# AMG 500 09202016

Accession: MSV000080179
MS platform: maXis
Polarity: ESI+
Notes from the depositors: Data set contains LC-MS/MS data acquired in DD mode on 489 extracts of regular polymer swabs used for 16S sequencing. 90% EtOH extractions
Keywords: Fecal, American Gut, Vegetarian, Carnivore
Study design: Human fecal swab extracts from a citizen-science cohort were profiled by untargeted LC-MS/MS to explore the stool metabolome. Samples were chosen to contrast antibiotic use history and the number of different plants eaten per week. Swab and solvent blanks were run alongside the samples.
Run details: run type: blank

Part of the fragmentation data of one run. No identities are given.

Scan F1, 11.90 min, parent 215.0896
95.0829		91;
117.0673		80;
131.9322		111;
215.0879		999

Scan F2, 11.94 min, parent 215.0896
214.2197		177;
215.0520		80;
215.0910		999;
215.1251		80

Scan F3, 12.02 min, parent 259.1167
85.0661		69;
88.0746		51;
129.0547		96;
135.1174		83;
146.0971		42;
202.0689		45;
230.2525		65;
231.9044		60;
236.9633		80;
240.2275		53;
253.9504		60;
259.1170		999

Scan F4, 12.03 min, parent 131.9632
113.9637		126;
121.9673		999;
124.0061		46;
127.9690		110

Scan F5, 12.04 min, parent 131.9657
90.0527		42;
121.9663		999;
131.9639		112

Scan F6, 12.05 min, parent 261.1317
121.9677		148;
164.0292		83;
208.8791		92;
209.1505		73;
218.1190		83;
233.9505		73;
235.9200		54;
242.1993		75;
259.1216		190;
261.1311		999

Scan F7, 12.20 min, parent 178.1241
91.0544		287;
102.9449		101;
114.9723		135;
119.0266		143;
119.0510		354;
135.9444		164;
148.1085		156;
178.1213		999

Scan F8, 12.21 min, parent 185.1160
84.0445		74;
96.9540		80;
115.9664		104;
117.9813		110;
156.9746		197;
161.9731		104;
162.9051		134;
178.9866		63;
179.9501		157;
179.9799		84;
181.9848		90;
185.1135		999

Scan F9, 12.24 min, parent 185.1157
79.0225		91;
117.9786		148;
142.9628		91;
155.9727		128;
157.9802		51;
159.9442		55;
160.9742		137;
161.9696		128;
166.1401		55;
185.1147		999

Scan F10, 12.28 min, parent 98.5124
87.0051		999;
95.0042		152;
96.0096		521

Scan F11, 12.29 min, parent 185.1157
116.9787		129;
117.9802		216;
119.9774		52;
125.9623		146;
127.9766		70;
131.9740		46;
132.9740		70;
134.9918		33;
141.9622		60;
153.9580		59;
155.9742		142;
156.9764		34;
159.9444		54;
159.9693		94;
160.9658		54;
161.9855		41;
162.9972		50;
165.9698		55;
173.9871		93;
177.9842		49;
178.9893		62;
179.9911		60;
180.9964		31;
181.9701		54;
185.1156		999

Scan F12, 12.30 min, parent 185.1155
98.9656		89;
114.9637		71;
116.9738		241;
117.9789		285;
118.9411		82;
123.9725		25;
130.9862		65;
132.9686		58;
134.9369		33;
135.9905		71;
139.9875		51;
140.9892		54;
143.9231		74;
143.9584		54;
155.9792		74;
160.9808		85;
161.9750		100;
163.9723		76;
163.9925		56;
178.9877		136;
181.0395		118;
181.9129		71;
181.9526		54;
185.1170		999

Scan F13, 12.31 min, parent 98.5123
77.9991		52;
84.9362		39;
86.0052		103;
87.0043		559;
90.9477		62;
96.0099		999;
96.1124		27;
96.9589		59;
97.0091		113

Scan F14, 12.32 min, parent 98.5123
78.0005		28;
86.0074		78;
87.0045		722;
87.0715		35;
88.0017		23;
89.9722		35;
90.9499		36;
95.0133		72;
96.0095		999;
97.0098		54

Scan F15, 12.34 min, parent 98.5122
86.0051		109;
87.0037		751;
87.0786		23;
87.1079		26;
95.0115		135;
95.8715		24;
96.0093		999;
97.0102		25

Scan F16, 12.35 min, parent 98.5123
77.9998		50;
86.0063		93;
87.0045		523;
90.9470		26;
95.0113		114;
96.0091		999;
97.0099		128

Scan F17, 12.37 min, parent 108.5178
86.0045		248;
87.0045		323;
88.9532		88;
95.0135		188;
96.0102		999;
98.1223		44;
98.9529		66;
99.9454		144;
102.1412		50;
104.0189		121;
105.0134		99

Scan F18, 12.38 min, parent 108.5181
77.9986		269;
86.0059		614;
87.0037		972;
95.0113		605;
96.0087		999;
97.0145		136;
98.0137		155;
98.9473		106;
99.9472		60;
100.9428		100;
106.0153		255

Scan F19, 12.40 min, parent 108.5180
81.9299		34;
85.9462		40;
86.0081		398;
87.0053		351;
90.9467		82;
94.9206		62;
95.0117		597;
96.0096		999;
97.0134		49;
97.0234		65;
97.9543		33;
98.0210		49;
98.9499		77;
99.9475		66;
103.9572		46;
103.9995		47;
105.0152		212;
105.9751		46;
106.0151		63;
106.9666		49;
107.0102		28

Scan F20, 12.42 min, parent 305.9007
116.9715		147;
136.9576		204;
162.8693		193;
163.8904		154;
180.8874		328;
182.9842		139;
198.8899		174;
199.1697		204;
208.8871		336;
213.8867		154;
213.9141		139;
215.9004		366;
226.8946		995;
235.0576		220;
253.8792		999;
254.8714		228;
258.8877		197;
260.8831		162;
273.8886		201;
276.8762		185;
276.9005		343;
281.8775		301;
282.8829		505;
288.9097		158;
301.8302		143;
301.8866		204;
304.2590		143;
304.3043		212

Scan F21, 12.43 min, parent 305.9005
111.8702		95;
118.9646		107;
179.8837		158;
180.8892		170;
182.8845		83;
187.8599		92;
204.8680		95;
206.8858		95;
208.8835		136;
213.8837		105;
215.9005		434;
219.8750		202;
220.8839		188;
221.8808		129;
222.8686		115;
226.8923		224;
244.8832		83;
246.8622		105;
253.8835		539;
254.8866		122;
258.8852		168;
264.8697		83;
273.8907		88;
276.8973		176;
281.8737		161;
281.9057		102;
282.8838		999;
283.8808		95

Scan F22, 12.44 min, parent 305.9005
177.8680		169;
179.8810		139;
180.8905		233;
181.8936		144;
191.0317		147;
197.8941		147;
198.8988		200;
201.8655		166;
208.8849		236;
215.9012		386;
224.8916		300;
226.8910		427;
241.8777		133;
244.9042		136;
253.8854		541;
254.8872		211;
255.8806		241;
258.8863		391;
263.8515		139;
264.8746		463;
276.8909		219;
281.8794		144;
282.8844		999;
299.9070		128;
301.8867		128;
303.7569		166;
304.1410		191;
304.2886		155

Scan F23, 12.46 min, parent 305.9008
113.8671		170;
123.9685		235;
161.8705		217;
177.8668		203;
190.8761		285;
197.8904		229;
198.8828		162;
213.8833		332;
215.9085		291;
224.9022		159;
226.8939		873;
228.8782		232;
232.8967		147;
240.8702		153;
241.8793		215;
253.8805		723;
258.8894		206;
263.0661		135;
264.8448		147;
265.8788		244;
271.8934		159;
276.8957		188;
277.8746		135;
278.8940		135;
280.8893		394;
281.8842		264;
282.8851		999;
284.8878		226

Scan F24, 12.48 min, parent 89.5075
77.0001		26;
77.9989		37;
86.0070		210;
87.0041		999;
88.0068		25

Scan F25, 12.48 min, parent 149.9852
98.9440		38;
105.9635		999;
106.0021		52;
107.9611		58;
108.9185		62;
113.9652		142;
116.9654		112;
121.9513		60;
121.9664		155;
122.0178		54;
122.0970		68;
123.9703		76;
125.9512		60;
126.9361		34;
126.9734		64;
130.9619		106;
131.9717		66;
132.0650		42;
132.1037		80;
132.9724		76;
134.9750		116;
144.9849		90;
146.9904		76

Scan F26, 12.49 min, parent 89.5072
77.9994		37;
86.0061		248;
87.0041		999

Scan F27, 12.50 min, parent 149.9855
82.9463		52;
103.9454		36;
104.9487		34;
105.9629		999;
107.9614		34;
108.9185		48;
108.9614		43;
116.9725		71;
121.9567		60;
121.9709		38;
122.9644		26;
123.9747		131;
126.9357		65;
126.9713		112;
130.9558		117;
131.0484		77;
135.9486		41;
140.9520		45;
144.9460		145;
144.9820		98;
146.0380		65

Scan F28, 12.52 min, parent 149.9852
85.9418		51;
99.9480		84;
102.9500		93;
103.9462		107;
105.9643		999;
108.9475		82;
111.9465		101;
121.0372		98;
121.9615		163;
123.9613		96;
123.9785		194;
126.0014		59;
126.9349		68;
126.9728		177;
128.0219		70;
130.9575		141;
131.9770		104;
134.9778		152;
139.9812		110;
140.9349		84;
140.9502		73;
144.9468		270;
144.9825		160

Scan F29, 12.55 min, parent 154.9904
83.9274		68;
84.9606		177;
90.9484		164;
100.9442		114;
102.9468		86;
102.9703		78;
108.9612		111;
109.9588		999;
113.9408		144;
113.9652		703;
117.0098		129;
118.9456		66;
118.9698		58;
120.9568		56;
123.9554		78;
125.9584		86;
126.9719		66;
127.9733		147;
129.9559		104;
130.9647		78;
131.9536		89;
131.9738		713;
136.9505		76;
140.9543		319;
143.9808		157;
144.9827		124;
149.9597		170;
149.9878		78

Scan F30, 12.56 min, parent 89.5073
77.0029		34;
86.0063		105;
87.0043		999
